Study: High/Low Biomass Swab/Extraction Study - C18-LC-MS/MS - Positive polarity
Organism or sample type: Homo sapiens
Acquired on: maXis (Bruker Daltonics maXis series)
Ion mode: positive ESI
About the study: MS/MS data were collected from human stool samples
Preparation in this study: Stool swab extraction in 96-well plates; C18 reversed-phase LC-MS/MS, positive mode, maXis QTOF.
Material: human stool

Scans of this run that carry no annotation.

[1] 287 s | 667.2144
83.050, 1008 / 119.089, 793 / 123.085, 793 / 173.119, 954 / 291.027, 846 / 312.214, 833 / 335.188, 1062 / 335.214, 995 / 337.105, 9999 / 337.238, 873 / 338.108, 2500 / 348.979, 793 / 353.100, 9823 / 354.101, 1102 / 356.202, 981 / 389.239, 820 / 394.201, 860 / 451.105, 820 / 455.219, 820 / 496.498, 820 / 554.204, 860 / 560.856, 873 / 561.162, 846 / 609.306, 954 / 622.322, 806 / 641.765, 860 / 643.010, 954 / 663.611, 954

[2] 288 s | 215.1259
105.035, 4831 / 105.055, 9999 / 121.031, 7201 / 145.004, 3388 / 151.073, 6357 / 165.001, 4406 / 173.131, 3728 / 174.985, 4321 / 181.084, 3305 / 183.069, 4067 / 184.090, 3728 / 190.981, 4914 / 197.046, 6269 / 197.124, 3474 / 197.155, 3813 / 202.104, 4152 / 203.049, 3645 / 204.039, 5932 / 204.113, 9237 / 211.033, 4575 / 211.094, 4746 / 213.008, 4321

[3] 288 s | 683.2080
95.050, 1185 / 157.114, 1243 / 179.088, 1185 / 197.101, 1165 / 225.127, 1165 / 246.081, 1165 / 263.079, 1203 / 307.228, 1961 / 309.099, 1165 / 337.102, 1592 / 338.095, 1301 / 338.128, 1243 / 352.949, 1572 / 353.099, 9999 / 353.158, 1088 / 354.106, 1999 / 365.130, 1126 / 366.142, 2272 / 367.143, 1534 / 416.924, 1476 / 428.171, 1223 / 437.212, 1185 / 497.226, 1126 / 520.273, 1146 / 548.313, 1126 / 554.130, 1476 / 581.209, 1282 / 680.423, 2389

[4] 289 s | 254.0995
81.070, 4772 / 86.059, 4318 / 87.050, 7880 / 109.105, 4016 / 127.077, 3789 / 133.023, 3635 / 137.060, 4016 / 140.006, 4318 / 145.109, 3559 / 152.946, 3408 / 161.087, 5986 / 164.065, 4545 / 169.051, 4243 / 169.087, 4318 / 172.096, 8710 / 183.104, 4848 / 194.085, 4697 / 195.086, 3332 / 213.144, 3257 / 219.124, 3864 / 219.174, 3332 / 232.119, 3105 / 233.108, 3864 / 235.079, 3559 / 235.244, 4091 / 239.157, 4016 / 245.132, 4697 / 254.098, 9999

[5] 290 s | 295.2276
107.087, 3603 / 109.103, 6762 / 113.101, 4118 / 121.102, 4118 / 123.114, 4484 / 127.110, 4118 / 149.093, 4411 / 151.151, 3896 / 161.069, 4780 / 171.081, 4191 / 177.127, 3676 / 191.066, 3603 / 204.059, 4780 / 224.010, 3676 / 227.118, 4411 / 231.136, 4043 / 235.167, 4558 / 253.931, 4118 / 258.152, 3969 / 259.204, 6323 / 264.080, 4853 / 266.917, 3896 / 277.216, 9999 / 278.178, 3896 / 278.225, 4191 / 279.191, 4338 / 279.239, 6987 / 293.168, 4043

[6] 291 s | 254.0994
99.079, 3930 / 105.030, 3310 / 123.081, 4550 / 133.081, 3171 / 136.969, 3999 / 139.113, 3310 / 144.990, 3654 / 145.013, 3310 / 153.096, 3171 / 155.105, 4138 / 160.991, 3586 / 163.081, 4621 / 169.035, 3447 / 172.096, 7104 / 195.069, 3447 / 205.094, 4069 / 213.007, 3586 / 226.098, 3654 / 227.049, 3794 / 227.088, 3518 / 237.185, 5312 / 239.148, 6967 / 241.110, 4826 / 242.960, 3723 / 244.095, 4621 / 250.099, 5170 / 251.112, 3447 / 254.099, 9999

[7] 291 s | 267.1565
121.104, 926 / 123.085, 1111 / 125.059, 856 / 135.079, 1227 / 172.096, 972 / 181.087, 810 / 189.161, 1250 / 193.124, 1088 / 194.065, 1088 / 203.143, 972 / 204.144, 949 / 208.135, 1875 / 209.117, 741 / 215.175, 1019 / 216.106, 1435 / 220.167, 1134 / 231.157, 903 / 233.229, 1111 / 236.107, 1157 / 239.157, 833 / 240.049, 1065 / 249.182, 1203 / 251.172, 1019 / 254.987, 1180 / 263.870, 1573 / 264.752, 879 / 264.833, 1296 / 267.156, 9999

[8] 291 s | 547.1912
118.084, 1001 / 181.124, 1038 / 191.017, 1020 / 213.039, 1056 / 229.016, 1257 / 233.077, 3115 / 234.080, 1439 / 235.073, 1129 / 256.096, 1056 / 256.150, 1020 / 332.686, 1093 / 335.219, 1147 / 337.105, 9999 / 337.356, 1584 / 338.114, 2204 / 339.103, 1056 / 355.212, 1093 / 361.199, 1129 / 365.158, 1129 / 380.160, 1038 / 508.271, 1075 / 516.534, 1056 / 526.997, 1038 / 527.221, 1111 / 527.289, 1056 / 536.276, 1147 / 537.644, 1093 / 545.352, 2131

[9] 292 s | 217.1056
98.061, 2042 / 105.034, 5707 / 106.041, 1466 / 110.067, 2566 / 130.997, 1990 / 138.055, 3142 / 144.105, 3142 / 153.081, 2617 / 157.075, 3193 / 158.078, 2878 / 158.098, 2671 / 160.991, 2617 / 163.094, 1623 / 168.098, 3874 / 172.089, 2776 / 178.084, 1832 / 179.999, 2303 / 185.095, 1308 / 186.113, 2878 / 187.086, 3298 / 194.107, 2356 / 195.107, 3037 / 202.132, 2408 / 206.080, 3508 / 215.014, 2251 / 215.046, 3193 / 215.099, 2408 / 217.104, 9999

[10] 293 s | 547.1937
107.047, 890 / 115.070, 976 / 175.143, 942 / 199.146, 890 / 205.074, 976 / 209.082, 1061 / 213.111, 1489 / 233.080, 3012 / 275.083, 1147 / 295.087, 925 / 303.123, 1216 / 308.205, 976 / 310.113, 1096 / 321.173, 1113 / 321.230, 1096 / 337.105, 9999 / 338.110, 1216 / 355.209, 1335 / 369.220, 1352 / 370.210, 1061 / 397.210, 959 / 475.265, 1061 / 483.161, 1061 / 487.458, 959 / 509.294, 942 / 516.304, 993 / 530.522, 1164 / 545.314, 1199

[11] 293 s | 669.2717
79.051, 1787 / 88.040, 1732 / 103.057, 2123 / 179.088, 1732 / 185.130, 2066 / 199.153, 1787 / 227.141, 3183 / 267.106, 1843 / 298.159, 1899 / 328.663, 1732 / 335.223, 1927 / 337.106, 3239 / 338.104, 1732 / 349.161, 1787 / 353.098, 5556 / 366.086, 2123 / 371.213, 2207 / 379.688, 2207 / 383.202, 1732 / 429.195, 1983 / 434.269, 2290 / 529.827, 2262 / 549.223, 2038 / 609.253, 3017 / 632.532, 1787 / 644.549, 2123 / 667.313, 2038 / 669.269, 9999

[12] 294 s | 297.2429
81.067, 4172 / 101.060, 3884 / 111.085, 3957 / 113.095, 5683 / 124.113, 4245 / 125.059, 4748 / 127.113, 4892 / 133.099, 4245 / 145.023, 5180 / 151.154, 4531 / 155.112, 3884 / 173.155, 4245 / 181.068, 4675 / 185.182, 4101 / 193.089, 4172 / 203.994, 4101 / 214.068, 4531 / 219.095, 4531 / 226.146, 4101 / 230.101, 4389 / 239.145, 4172 / 251.241, 5825 / 255.082, 4389 / 257.248, 6904 / 260.105, 3957 / 277.218, 3957 / 279.195, 9999 / 279.230, 9711

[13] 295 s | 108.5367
87.009, 5058 / 88.021, 4367 / 90.970, 920 / 96.012, 6323 / 97.996, 9999 / 98.014, 6894 / 98.988, 6093 / 106.035, 6093

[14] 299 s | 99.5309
88.021, 8765 / 97.028, 9999

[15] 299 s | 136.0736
94.064, 1205 / 117.959, 974 / 124.994, 538 / 125.934, 795 / 136.075, 9999

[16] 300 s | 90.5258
79.018, 4030 / 81.975, 1493 / 87.007, 2313 / 88.024, 9999

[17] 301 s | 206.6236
105.034, 6210 / 119.054, 3940 / 121.041, 4016 / 125.992, 4091 / 142.998, 3181 / 143.994, 4167 / 144.060, 3559 / 147.990, 5605 / 149.025, 4243 / 150.980, 6664 / 163.028, 4697 / 166.066, 3864 / 173.050, 2424 / 177.099, 3332 / 179.005, 3940 / 183.067, 3257 / 191.088, 4394 / 194.107, 3257 / 195.052, 9999 / 195.118, 7499 / 196.123, 4848 / 197.007, 3408 / 197.116, 5151 / 204.122, 4318 / 205.055, 4697

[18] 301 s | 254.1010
87.047, 3845 / 105.053, 1714 / 109.097, 1643 / 114.096, 1853 / 135.116, 1853 / 153.980, 1433 / 163.079, 2098 / 167.077, 1922 / 172.098, 9999 / 179.107, 1748 / 194.162, 1538 / 196.029, 2237 / 208.991, 1433 / 209.068, 2307 / 209.088, 1817 / 211.982, 1888 / 212.112, 1538 / 213.978, 1504 / 220.977, 1573 / 229.098, 1573 / 229.989, 1573 / 231.769, 1609 / 233.096, 2412 / 237.184, 4055 / 244.099, 1609 / 245.064, 1817 / 249.047, 1748 / 254.102, 7133

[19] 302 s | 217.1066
95.087, 2376 / 109.101, 2008 / 119.002, 2376 / 131.971, 2049 / 139.036, 2746 / 139.081, 2868 / 141.104, 2295 / 145.050, 2336 / 151.046, 2049 / 151.151, 2663 / 166.076, 2254 / 169.121, 2254 / 171.105, 2458 / 172.112, 2008 / 175.096, 4343 / 177.103, 4057 / 179.009, 2131 / 193.007, 1926 / 195.115, 2500 / 196.046, 2376 / 197.008, 2008 / 198.119, 2663 / 199.063, 1926 / 203.109, 2376 / 204.068, 2376 / 204.125, 2254 / 215.025, 2254 / 217.103, 9999

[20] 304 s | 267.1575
101.058, 2573 / 105.065, 2158 / 108.051, 1992 / 110.100, 1826 / 141.090, 2158 / 149.146, 2365 / 163.112, 2365 / 169.952, 1826 / 172.089, 1992 / 173.094, 2158 / 186.122, 2905 / 193.086, 1743 / 193.122, 2158 / 199.058, 2282 / 203.151, 2158 / 205.194, 2158 / 211.140, 1950 / 213.098, 2448 / 215.032, 2075 / 221.024, 2158 / 222.110, 2199 / 233.178, 2324 / 237.132, 2365 / 243.091, 2905 / 249.157, 2116 / 251.195, 1992 / 255.130, 2282 / 267.154, 9999

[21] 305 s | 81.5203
79.018, 9999

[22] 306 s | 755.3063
191.091, 1354 / 197.124, 1554 / 225.163, 1428 / 281.141, 1578 / 330.919, 1629 / 358.115, 1328 / 365.135, 1404 / 390.271, 1428 / 413.198, 1404 / 416.170, 1954 / 422.480, 2030 / 431.270, 1528 / 474.196, 1378 / 488.160, 1478 / 505.188, 1328 / 537.105, 1478 / 575.235, 1730 / 611.380, 1378 / 635.265, 3156 / 636.267, 1804 / 645.993, 1880 / 658.346, 1428 / 660.751, 1378 / 695.287, 1478 / 696.277, 1629 / 752.836, 1404 / 753.359, 1578 / 755.310, 9999

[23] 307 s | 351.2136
149.056, 1897 / 149.098, 1865 / 151.095, 1769 / 181.204, 2700 / 184.071, 1704 / 188.028, 1672 / 194.168, 1929 / 228.126, 1736 / 230.061, 1929 / 231.066, 1639 / 234.156, 1639 / 236.970, 1704 / 242.960, 2186 / 252.213, 1961 / 261.077, 2058 / 261.135, 1639 / 262.087, 2186 / 293.209, 2025 / 299.145, 1639 / 302.141, 1832 / 303.064, 1800 / 316.105, 2121 / 324.191, 1832 / 326.902, 1865 / 335.228, 1929 / 349.189, 2959 / 349.225, 2251 / 351.211, 9999

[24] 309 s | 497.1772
141.095, 1600 / 187.233, 1179 / 196.176, 1348 / 221.142, 1158 / 225.077, 1158 / 225.127, 1327 / 257.179, 1116 / 268.026, 1452 / 303.674, 1158 / 307.162, 1137 / 316.073, 1158 / 337.103, 1747 / 337.246, 1516 / 371.155, 1158 / 378.136, 1368 / 379.165, 1116 / 381.097, 1263 / 401.217, 1137 / 405.251, 1284 / 406.280, 1305 / 417.237, 1305 / 434.170, 1242 / 453.203, 1179 / 454.253, 1494 / 465.714, 1137 / 481.315, 1368 / 495.293, 1242 / 497.175, 9999

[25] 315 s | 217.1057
101.052, 3708 / 105.033, 5000 / 111.117, 4274 / 142.070, 4194 / 155.988, 4194 / 159.027, 4194 / 160.993, 3547 / 164.078, 4436 / 176.093, 6371 / 183.096, 9999 / 185.128, 4516 / 186.111, 5405 / 189.022, 4838 / 193.000, 4838 / 194.101, 4355 / 195.111, 9594 / 195.175, 5727 / 196.090, 5082 / 196.120, 6049 / 197.015, 7255 / 203.055, 4274 / 204.047, 4033 / 204.122, 7743 / 205.040, 4677 / 207.118, 4758 / 211.059, 4033 / 212.025, 3791 / 217.103, 7338

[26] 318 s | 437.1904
121.039, 878 / 135.038, 620 / 135.116, 661 / 147.075, 527 / 175.004, 682 / 175.143, 568 / 183.123, 547 / 196.934, 579 / 239.154, 568 / 249.044, 816 / 266.239, 547 / 280.109, 620 / 281.191, 599 / 288.091, 517 / 303.113, 579 / 322.271, 496 / 335.190, 506 / 340.214, 527 / 353.190, 795 / 355.194, 547 / 369.254, 485 / 378.241, 640 / 383.140, 527 / 394.055, 568 / 402.259, 517 / 409.171, 630 / 435.279, 1891 / 437.194, 9999

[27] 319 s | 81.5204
79.018, 9999 / 79.184, 1256 / 79.280, 870 / 79.320, 773 / 79.457, 870 / 79.501, 676 / 79.518, 2561

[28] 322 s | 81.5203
79.017, 9999

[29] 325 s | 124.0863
123.079, 1888 / 123.097, 1455 / 123.116, 1332 / 124.009, 929 / 124.045, 1485 / 124.088, 9999

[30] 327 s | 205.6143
95.043, 4060 / 105.034, 5248 / 121.089, 3960 / 143.005, 6039 / 147.041, 5942 / 149.132, 3960 / 160.988, 5346 / 163.028, 4257 / 164.078, 6733 / 166.091, 3366 / 171.081, 5146 / 175.078, 6337 / 176.190, 5248 / 179.001, 4555 / 180.008, 6928 / 182.105, 5346 / 184.096, 6039 / 191.124, 6235 / 193.111, 6435 / 194.105, 8315 / 195.050, 4851 / 195.114, 5346 / 197.110, 5546 / 203.108, 9999

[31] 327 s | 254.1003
87.042, 2359 / 95.087, 2561 / 99.988, 1560 / 113.080, 1319 / 163.080, 1920 / 165.088, 3000 / 172.096, 9999 / 173.100, 1920 / 179.041, 2480 / 192.112, 1839 / 193.047, 320 / 193.199, 1440 / 194.104, 1880 / 195.105, 1600 / 197.051, 1440 / 215.061, 1479 / 217.081, 1800 / 219.121, 1720 / 221.133, 1000 / 236.114, 2080 / 237.181, 720 / 239.147, 1560 / 241.123, 2600 / 243.097, 1160 / 248.016, 1760 / 249.044, 1960 / 251.967, 1360 / 254.103, 7157

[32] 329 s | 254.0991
85.064, 3188 / 99.040, 3813 / 105.030, 3686 / 109.105, 4812 / 111.079, 3125 / 121.102, 2749 / 135.975, 2375 / 137.023, 2563 / 147.126, 2438 / 167.143, 3125 / 172.097, 7372 / 173.079, 4499 / 173.102, 3374 / 183.083, 2563 / 197.010, 3249 / 207.109, 3437 / 211.224, 3000 / 212.147, 2500 / 214.094, 2624 / 215.090, 2749 / 217.195, 2749 / 219.210, 3061 / 229.058, 2876 / 232.092, 3686 / 236.129, 3374 / 237.148, 4126 / 247.081, 3000 / 254.098, 9999

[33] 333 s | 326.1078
85.066, 1444 / 105.033, 9999 / 106.036, 2783 / 131.086, 1318 / 135.086, 1150 / 149.061, 8202 / 150.059, 1339 / 153.091, 1150 / 160.990, 1380 / 167.033, 1067 / 172.112, 1360 / 199.038, 1109 / 203.971, 1109 / 213.167, 1193 / 215.026, 1067 / 226.210, 2364 / 262.248, 1193 / 265.173, 1109 / 267.272, 1213 / 277.065, 1339 / 279.171, 1067 / 287.288, 1380 / 291.193, 1067 / 307.235, 1861 / 307.263, 1067 / 315.744, 1568 / 317.155, 1444 / 326.108, 9662

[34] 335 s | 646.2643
105.034, 414 / 149.061, 9999 / 150.062, 1673 / 315.123, 5073 / 316.125, 970 / 317.126, 461 / 332.149, 1064 / 333.154, 468 / 333.202, 414 / 334.096, 5190 / 335.094, 549 / 335.167, 339 / 335.217, 647 / 337.104, 6620 / 337.206, 389 / 371.078, 474 / 475.107, 553

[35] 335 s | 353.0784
121.027, 4731 / 146.062, 5087 / 186.051, 5000 / 211.065, 3928 / 219.926, 5180 / 224.126, 4018 / 235.162, 5268 / 244.211, 5981 / 253.140, 4553 / 268.209, 6518 / 274.187, 4909 / 279.224, 3928 / 287.066, 4821 / 299.159, 3928 / 304.263, 4375 / 307.204, 4196 / 313.100, 5180 / 313.185, 6249 / 333.169, 4375 / 333.211, 6430 / 335.208, 4196 / 336.254, 5180 / 336.651, 4909 / 337.239, 8661 / 351.103, 4284 / 351.216, 6337 / 351.341, 4731 / 353.081, 9999

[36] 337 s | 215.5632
89.058, 1854 / 105.034, 9999 / 151.986, 3091 / 160.993, 2416 / 170.042, 1629 / 173.153, 2585 / 174.158, 2754 / 179.004, 2529 / 185.098, 3484 / 197.010, 2978

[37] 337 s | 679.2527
81.065, 603 / 149.069, 585 / 193.119, 504 / 227.125, 621 / 229.817, 504 / 239.059, 576 / 269.151, 504 / 285.065, 504 / 285.119, 549 / 334.092, 909 / 337.104, 5761 / 338.110, 1961 / 339.115, 810 / 365.136, 9999 / 365.185, 639 / 366.140, 4328 / 367.220, 1080 / 425.133, 513 / 437.669, 531 / 453.008, 540 / 509.703, 531 / 519.174, 504 / 519.725, 540 / 521.268, 639 / 524.268, 513 / 640.251, 576 / 677.398, 666 / 677.448, 576

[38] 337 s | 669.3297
127.075, 581 / 205.117, 598 / 257.112, 674 / 334.103, 837 / 335.187, 657 / 335.682, 649 / 337.111, 1178 / 337.199, 1503 / 338.208, 734 / 351.189, 572 / 352.919, 572 / 353.081, 9999 / 353.201, 1238 / 354.084, 3100 / 355.075, 1511 / 355.218, 1485 / 355.277, 717 / 373.225, 4465 / 374.235, 1477 / 375.154, 538 / 391.238, 1196 / 500.236, 564 / 515.713, 547 / 666.307, 777 / 667.314, 1349 / 667.448, 623 / 667.787, 547 / 669.333, 2697

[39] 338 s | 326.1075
95.093, 455 / 105.034, 2946 / 109.103, 361 / 122.110, 368 / 133.067, 405 / 146.107, 374 / 149.060, 4917 / 150.063, 729 / 169.123, 511 / 177.165, 380 / 197.085, 355 / 199.045, 368 / 201.048, 336 / 208.056, 330 / 249.041, 573 / 252.073, 361 / 255.155, 349 / 266.103, 461 / 267.056, 492 / 293.127, 430 / 293.212, 386 / 303.069, 324 / 304.069, 399 / 304.100, 486 / 305.235, 486 / 309.202, 330 / 324.316, 480 / 326.107, 9999

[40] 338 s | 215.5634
105.034, 9999 / 106.045, 1960 / 107.084, 1666 / 157.072, 1471 / 158.026, 1814 / 160.994, 2402 / 161.989, 1715 / 163.028, 882 / 173.152, 1911 / 176.092, 2744 / 179.001, 3039 / 195.011, 784 / 195.042, 3676 / 197.014, 4707 / 204.207, 392 / 209.080, 1177 / 210.073, 441

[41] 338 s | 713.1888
149.059, 528 / 160.991, 1316 / 249.044, 583 / 256.036, 544 / 261.167, 457 / 262.171, 481 / 267.055, 796 / 267.090, 520 / 268.059, 536 / 269.038, 646 / 320.696, 473 / 333.935, 512 / 337.108, 812 / 371.081, 615 / 371.213, 544 / 389.086, 654 / 397.135, 512 / 399.074, 9999 / 400.077, 2191 / 401.087, 1056 / 404.031, 536 / 417.086, 5800 / 417.136, 875 / 418.087, 733 / 419.095, 764 / 467.317, 457 / 491.029, 465 / 541.098, 536

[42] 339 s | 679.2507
145.102, 587 / 173.058, 616 / 201.029, 606 / 223.032, 587 / 241.101, 577 / 283.081, 799 / 337.105, 9779 / 338.107, 1232 / 339.112, 760 / 341.087, 779 / 365.135, 9999 / 365.185, 635 / 366.142, 1665 / 366.259, 751 / 367.150, 731 / 367.215, 828 / 367.248, 674 / 367.280, 866 / 367.659, 635 / 368.215, 1059 / 369.209, 616 / 380.045, 616 / 387.135, 626 / 481.223, 664 / 511.199, 597 / 520.396, 837 / 523.890, 626 / 525.662, 664

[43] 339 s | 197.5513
105.034, 9999 / 106.037, 1388 / 107.038, 2051 / 113.070, 1009 / 118.071, 473 / 124.861, 1609 / 137.076, 1483 / 137.137, 1451 / 142.062, 1483 / 155.970, 1514 / 160.992, 2966 / 161.999, 947 / 176.066, 1420 / 179.000, 2744 / 179.090, 1545 / 186.040, 1640 / 186.106, 1294 / 188.036, 1672 / 194.104, 1861

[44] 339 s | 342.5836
95.052, 1498 / 105.034, 9999 / 106.033, 1929 / 121.102, 1472 / 141.059, 1675 / 149.060, 8222 / 149.100, 1573 / 150.065, 1776 / 150.984, 1649 / 151.007, 1396 / 163.077, 6498 / 164.079, 2309 / 177.002, 1523 / 193.089, 1396 / 195.010, 1726 / 203.132, 1421 / 212.984, 1548 / 220.988, 1675 / 226.119, 1752 / 233.224, 1523 / 239.006, 2005 / 266.019, 1371 / 283.026, 5102 / 284.042, 2005 / 285.035, 1396 / 321.176, 1954 / 327.257, 1599 / 340.362, 1802

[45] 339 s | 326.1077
97.099, 1877 / 105.033, 9999 / 105.059, 2605 / 106.037, 3371 / 147.119, 1954 / 149.060, 6703 / 149.876, 2798 / 150.068, 3371 / 169.097, 2261 / 189.033, 2031 / 197.024, 2031 / 201.040, 1915 / 207.046, 1877 / 209.054, 2298 / 222.039, 2261 / 249.107, 2221 / 252.002, 2184 / 252.075, 1954 / 261.106, 2529 / 261.187, 2184 / 265.147, 2261 / 266.155, 1992 / 277.102, 1915 / 291.208, 2031 / 295.160, 2375 / 303.058, 2375 / 311.070, 2184 / 326.107, 8964

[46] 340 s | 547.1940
154.074, 531 / 183.121, 531 / 215.987, 688 / 227.125, 590 / 233.081, 1327 / 234.085, 856 / 258.904, 679 / 268.118, 561 / 279.168, 600 / 310.226, 875 / 337.105, 9999 / 338.106, 2055 / 361.241, 550 / 370.172, 619 / 373.077, 629 / 386.158, 610 / 407.054, 550 / 407.195, 550 / 412.128, 610 / 469.231, 561 / 505.765, 727 / 511.316, 737 / 511.388, 550 / 516.720, 629 / 525.197, 610 / 525.780, 561 / 536.184, 541 / 545.308, 570

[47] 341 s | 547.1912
81.036, 530 / 131.086, 549 / 133.083, 549 / 172.095, 632 / 215.149, 493 / 232.080, 512 / 233.081, 1274 / 234.079, 800 / 234.120, 484 / 266.168, 577 / 293.148, 484 / 299.252, 586 / 327.827, 521 / 330.142, 502 / 336.239, 549 / 337.104, 9999 / 337.238, 856 / 338.110, 2409 / 339.254, 512 / 357.149, 558 / 362.330, 623 / 372.210, 549 / 471.180, 493 / 491.294, 623 / 511.266, 567 / 545.273, 865 / 545.317, 1107 / 545.450, 623

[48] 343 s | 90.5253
79.020, 5327 / 80.030, 3044 / 80.870, 1957 / 86.022, 2174 / 88.024, 9999 / 88.863, 543

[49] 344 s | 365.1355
86.096, 912 / 99.046, 816 / 155.811, 768 / 161.132, 684 / 163.811, 540 / 187.148, 528 / 193.133, 540 / 211.090, 828 / 237.006, 672 / 243.096, 984 / 253.139, 564 / 256.086, 576 / 265.179, 552 / 279.227, 636 / 292.195, 588 / 312.059, 672 / 313.121, 768 / 324.183, 588 / 325.211, 588 / 327.031, 636 / 327.198, 876 / 343.260, 780 / 345.204, 876 / 345.227, 972 / 347.257, 612 / 363.175, 1405 / 363.237, 1321 / 365.136, 9999

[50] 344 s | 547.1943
126.103, 954 / 153.101, 861 / 186.119, 923 / 199.130, 939 / 223.078, 1001 / 223.166, 845 / 233.079, 3803 / 263.159, 861 / 265.186, 908 / 290.742, 861 / 291.162, 908 / 314.826, 861 / 321.226, 1033 / 324.079, 845 / 337.105, 9999 / 337.235, 1393 / 338.108, 3161 / 358.130, 892 / 361.728, 986 / 366.143, 861 / 431.266, 986 / 509.284, 986 / 514.728, 1001 / 527.301, 1033 / 542.083, 845 / 544.322, 845 / 545.261, 1001 / 545.323, 1831

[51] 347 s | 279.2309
81.072, 2863 / 93.068, 2756 / 95.085, 6596 / 109.109, 4377 / 111.121, 3945 / 113.091, 2702 / 120.078, 2486 / 123.116, 2486 / 129.086, 3027 / 133.102, 2973 / 137.096, 3081 / 139.123, 3027 / 151.112, 3567 / 164.116, 2973 / 165.150, 4055 / 169.121, 2756 / 179.147, 3298 / 181.162, 2920 / 190.095, 3838 / 201.037, 2756 / 219.175, 4323 / 223.178, 3459 / 225.160, 3459 / 233.220, 3081 / 245.187, 2649 / 251.125, 3838 / 263.236, 3352 / 279.229, 9999
